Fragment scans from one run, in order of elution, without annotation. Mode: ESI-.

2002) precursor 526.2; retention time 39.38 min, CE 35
386.5 [74] / 416.5 [70] / 441.8 [21] /
444.0 [44] / 457.2 [76] / 480.2 [78] /
507.5 [21] / 508.2 [35] / 517.3 [100]

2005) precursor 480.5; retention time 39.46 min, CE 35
252.1 [22] / 279.2 [34] / 307.2 [44] /
381.2 [15] / 396.1 [37] / 413.0 [88] /
418.1 [22] / 433.9 [26] / 434.9 [100] /
437.1 [34] / 462.6 [48] / 463.4 [26] /
466.0 [21] / 470.8 [17]

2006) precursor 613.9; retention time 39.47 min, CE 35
411.2 [14] / 464.2 [39] / 481.4 [35] /
500.1 [14] / 517.5 [18] / 529.3 [25] /
545.7 [32] / 552.5 [12] / 567.9 [100] /
568.9 [32] / 570.1 [17] / 595.8 [23]

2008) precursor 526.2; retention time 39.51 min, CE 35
436.0 [30] / 458.9 [32] / 460.7 [28] /
464.2 [14] / 474.9 [72] / 480.0 [9] /
482.2 [32] / 489.8 [35] / 494.0 [12] /
507.5 [100] / 509.2 [14] / 512.1 [29] /
516.8 [31]

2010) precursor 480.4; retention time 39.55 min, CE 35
351.4 [24] / 365.4 [72] / 371.2 [15] /
393.3 [13] / 405.6 [10] / 409.9 [33] /
421.1 [48] / 433.3 [29] / 434.3 [46] /
436.0 [40] / 452.8 [53] / 456.8 [78] /
461.8 [100] / 471.6 [95]

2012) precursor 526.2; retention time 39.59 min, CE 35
267.1 [13] / 284.5 [16] / 355.9 [32] /
378.6 [33] / 406.2 [23] / 438.3 [22] /
447.6 [36] / 452.0 [17] / 479.9 [31] /
493.9 [21] / 497.1 [50] / 506.3 [100] /
508.7 [17] / 516.9 [71]

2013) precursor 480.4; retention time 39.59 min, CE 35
223.3 [35] / 384.1 [25] / 387.9 [43] /
394.1 [46] / 395.1 [51] / 419.1 [87] /
433.8 [41] / 437.9 [51] / 444.4 [49] /
451.2 [25] / 451.9 [26] / 461.8 [100] /
462.9 [73] / 465.7 [25]

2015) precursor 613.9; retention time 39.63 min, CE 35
406.8 [22] / 465.2 [12] / 481.6 [15] /
497.7 [11] / 531.3 [13] / 549.5 [8] /
552.0 [15] / 567.9 [100] / 590.5 [47] /
591.8 [54] / 593.7 [10] / 603.7 [21] /
613.7 [17]

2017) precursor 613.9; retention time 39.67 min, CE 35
368.9 [23] / 477.9 [52] / 524.1 [100] /
540.9 [19] / 545.5 [24] / 550.1 [38] /
567.8 [72] / 582.9 [71] / 598.9 [56] /
603.8 [42]

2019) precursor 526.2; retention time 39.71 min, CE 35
406.9 [5] / 458.0 [15] / 458.9 [31] /
465.7 [10] / 480.0 [100] / 508.3 [6]

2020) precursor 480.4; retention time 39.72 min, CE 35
358.2 [100] / 375.1 [38] / 389.7 [24] /
392.9 [26] / 412.0 [20] / 416.0 [35] /
427.1 [48] / 433.8 [78] / 435.3 [28] /
436.8 [25] / 457.1 [62] / 461.8 [47] /
470.8 [18]

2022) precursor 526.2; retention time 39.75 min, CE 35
353.9 [41] / 412.1 [34] / 435.7 [15] /
437.9 [39] / 457.5 [20] / 480.0 [62] /
480.6 [23] / 481.9 [39] / 486.5 [31] /
489.9 [15] / 492.6 [52] / 503.2 [29] /
508.1 [100] / 517.5 [80]

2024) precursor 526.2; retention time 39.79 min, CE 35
322.0 [10] / 437.1 [21] / 441.2 [30] /
463.0 [18] / 480.0 [100] / 507.8 [14] /
517.3 [33]

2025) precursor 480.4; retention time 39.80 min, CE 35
281.2 [16] / 365.9 [58] / 392.4 [44] /
399.8 [19] / 405.6 [18] / 417.5 [18] /
434.7 [82] / 436.1 [100] / 437.2 [78] /
452.7 [60] / 458.8 [80] / 462.1 [61] /
463.1 [41] / 471.2 [92]

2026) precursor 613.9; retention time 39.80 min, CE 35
292.1 [14] / 392.7 [23] / 479.4 [90] /
500.0 [73] / 528.8 [16] / 529.6 [27] /
539.9 [18] / 546.3 [27] / 567.1 [57] /
568.0 [15] / 570.2 [16] / 582.9 [38] /
590.9 [100] / 596.7 [67]

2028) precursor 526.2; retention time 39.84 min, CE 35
319.2 [7] / 451.5 [7] / 458.2 [7] /
466.2 [21] / 477.9 [10] / 480.0 [52] /
481.0 [19] / 481.9 [32] / 483.1 [19] /
498.9 [7] / 508.3 [100]

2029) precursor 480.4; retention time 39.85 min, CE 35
281.2 [61] / 390.0 [42] / 407.9 [81] /
433.7 [19] / 435.1 [67] / 447.0 [65] /
462.0 [100] / 463.2 [17]

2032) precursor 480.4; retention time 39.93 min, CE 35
299.3 [22] / 388.0 [30] / 395.8 [33] /
396.7 [26] / 412.3 [37] / 418.8 [43] /
430.4 [29] / 434.2 [78] / 435.8 [28] /
450.8 [24] / 457.9 [35] / 462.0 [100] /
462.6 [48] / 471.0 [43]

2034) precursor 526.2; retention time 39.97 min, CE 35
159.3 [48] / 278.2 [22] / 381.0 [75] /
441.8 [25] / 458.1 [52] / 465.1 [100] /
479.6 [74] / 483.1 [20] / 489.1 [21] /
503.3 [24] / 509.2 [54]

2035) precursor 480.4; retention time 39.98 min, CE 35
283.4 [12] / 332.7 [12] / 335.2 [15] /
392.1 [22] / 420.3 [28] / 421.0 [11] /
423.5 [45] / 433.4 [18] / 434.1 [100] /
435.8 [13] / 436.8 [32] / 461.8 [20] /
463.0 [21] / 470.9 [17]

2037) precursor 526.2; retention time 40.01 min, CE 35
386.2 [9] / 428.3 [22] / 479.9 [100] /
480.8 [17] / 481.9 [8] / 482.9 [11] /
486.3 [6] / 490.1 [7] / 494.5 [43] /
504.6 [28] / 507.9 [25] / 516.9 [9]

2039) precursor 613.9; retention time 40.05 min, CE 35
535.0 [21] / 539.2 [44] / 546.1 [14] /
558.2 [20] / 566.0 [13] / 567.6 [61] /
576.8 [21] / 596.1 [100] / 604.9 [14] /
611.6 [10]

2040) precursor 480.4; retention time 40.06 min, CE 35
236.0 [39] / 358.1 [13] / 377.0 [30] /
394.2 [30] / 412.8 [100] / 434.0 [46] /
434.9 [12] / 435.5 [53] / 449.7 [16] /
451.7 [32] / 461.6 [63] / 462.3 [22] /
463.3 [18] / 470.8 [30]

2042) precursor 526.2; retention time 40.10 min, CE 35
291.0 [20] / 414.9 [11] / 437.9 [37] /
440.3 [24] / 441.6 [17] / 462.1 [14] /
464.0 [16] / 466.9 [28] / 470.8 [10] /
480.0 [25] / 482.0 [13] / 490.0 [12] /
495.4 [20] / 508.0 [100]

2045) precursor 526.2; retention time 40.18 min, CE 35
452.1 [14] / 457.8 [23] / 459.7 [61] /
462.1 [14] / 479.8 [37] / 503.6 [46] /
507.8 [100] / 516.3 [21] / 526.3 [32]

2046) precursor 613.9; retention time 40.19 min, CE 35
485.2 [31] / 520.1 [18] / 539.5 [52] /
550.9 [38] / 552.0 [11] / 567.3 [69] /
595.8 [100] / 604.1 [96] / 604.9 [44]

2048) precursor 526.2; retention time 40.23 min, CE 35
304.1 [20] / 355.4 [11] / 411.1 [38] /
438.1 [13] / 441.2 [10] / 452.0 [16] /
454.4 [21] / 457.8 [43] / 459.8 [15] /
462.1 [13] / 480.0 [100] / 482.8 [26] /
493.8 [27] / 507.8 [29]

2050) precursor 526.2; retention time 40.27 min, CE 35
298.9 [39] / 384.0 [17] / 432.0 [11] /
440.9 [15] / 441.9 [15] / 444.2 [21] /
465.5 [29] / 468.8 [16] / 470.7 [34] /
480.3 [42] / 481.8 [100] / 490.2 [13] /
505.3 [44] / 508.0 [19]

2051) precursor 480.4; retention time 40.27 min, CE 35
266.1 [10] / 297.1 [23] / 331.0 [21] /
379.1 [9] / 389.7 [33] / 417.8 [33] /
434.2 [14] / 435.1 [29] / 437.1 [10] /
439.3 [14] / 444.4 [16] / 462.3 [100] /
470.2 [12] / 471.4 [11]

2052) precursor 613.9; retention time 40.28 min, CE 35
326.0 [21] / 521.3 [25] / 527.6 [12] /
534.5 [17] / 567.8 [100] / 570.2 [11] /
572.7 [23] / 582.4 [35] / 595.4 [51] /
596.7 [14] / 604.1 [14] / 604.9 [67]

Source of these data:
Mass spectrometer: LTQ-FT (Thermo Fisher Scientific)
Run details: blank injection
Study: LC-MS analysis of parsley
Repository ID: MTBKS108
